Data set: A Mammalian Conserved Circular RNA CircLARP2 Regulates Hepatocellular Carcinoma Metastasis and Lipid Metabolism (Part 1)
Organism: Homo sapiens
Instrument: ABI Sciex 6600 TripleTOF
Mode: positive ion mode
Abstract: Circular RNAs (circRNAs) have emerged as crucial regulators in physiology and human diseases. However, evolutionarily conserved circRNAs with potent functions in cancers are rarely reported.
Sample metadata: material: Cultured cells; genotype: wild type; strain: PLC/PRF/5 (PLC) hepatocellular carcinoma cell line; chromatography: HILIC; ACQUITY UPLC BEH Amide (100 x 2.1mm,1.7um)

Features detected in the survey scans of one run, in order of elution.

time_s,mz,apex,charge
62,460.2680,8.5e6,-
62,260.2577,2.8e6,-
62,238.0923,2.6e6,-
62,428.2176,1.9e6,-
63,348.3096,5.2e6,-
63,244.2262,2.5e6,-
63,450.3776,2.2e6,-
65,384.3071,2.4e7,1
65,423.2726,4.7e6,-
65,428.3331,3.1e6,-
65,406.3514,1.6e7,1
65,459.2131,9.3e6,-
65,300.2887,8.5e6,-
66,341.2847,4.4e6,-
67,340.2812,2.1e7,-
67,443.2394,1.4e7,1
67,466.3152,1.2e7,-
67,469.3338,4.1e6,-
67,303.1726,3.7e6,-
67,291.2424,2.9e6,-
68,296.2551,7.7e6,-
68,344.2786,5.3e6,-
68,231.2505,1.1e7,-
69,258.2783,2.5e6,-
70,334.2944,1.0e7,-
70,359.1818,4.1e6,-
70,447.2611,3.8e6,-
70,316.2837,3.4e6,-
70,318.2396,3.7e6,-
70,467.3184,4.1e6,-
70,212.2366,3.1e6,-
70,438.2838,2.2e6,-
71,244.2628,1.4e7,1
71,468.3310,1.3e7,-
71,370.2941,4.4e6,-
71,209.0955,4.2e6,-
71,332.3151,4.2e6,-
71,200.2367,4.1e6,-
71,214.2522,1.8e6,-
72,405.2622,2.3e6,-
72,329.1525,1.9e6,-
72,242.2471,2.1e6,-
73,304.2989,1.9e7,1
73,286.3096,6.1e6,1
74,363.2783,3.8e6,1
74,278.2470,3.6e6,-
75,272.2576,2.1e7,1
75,254.2471,1.8e7,1
79,412.3383,7.8e6,1
79,232.1114,5.8e6,1
79,304.2839,5.3e6,-
79,434.3827,4.5e6,-
79,542.3226,4.1e6,1
79,290.2830,2.6e6,-
80,284.2939,1.9e7,1
80,320.2551,1.2e7,1
80,368.3125,1.1e7,1
80,343.3312,4.2e6,1
80,263.2363,2.3e6,-
80,336.2290,1.9e6,-
81,280.2627,1.3e7,1
81,328.3199,2.7e6,-
81,598.3340,2.3e6,-
82,279.2310,2.3e6,-
82,390.1080,1.8e6,-
83,324.2865,3.5e6,-
84,272.2940,4.8e6,-
84,286.2731,2.7e6,-
84,496.3021,2.0e6,-
85,468.3075,9.5e6,1
86,279.1583,1.7e7,1
86,301.1401,1.3e7,1
86,590.3201,5.2e6,1
86,209.0802,3.7e6,-
86,362.3253,2.4e6,-
87,461.2289,7.0e6,1
87,596.3330,6.9e6,1
87,530.3462,3.0e6,-
87,385.2724,2.7e6,-
87,485.2886,2.5e6,-
87,324.2162,2.2e6,-
87,268.2627,2.1e6,-
87,423.2728,1.9e6,-
88,237.1380,1.0e7,1
88,522.3179,5.3e6,-
88,272.1063,4.5e6,-
88,200.2004,2.4e6,1
89,516.3049,5.6e6,1
89,228.2681,2.6e6,1
89,413.2672,1.9e6,1
89,242.2836,1.8e6,-
90,526.2917,1.7e7,1
90,468.3312,8.2e6,1
90,358.9790,6.4e6,1
90,554.2865,5.3e6,1
90,572.3333,4.7e6,1
90,548.2736,2.5e6,1
90,405.2625,2.1e6,1
91,544.3386,2.6e7,1
91,443.2394,2.3e7,1
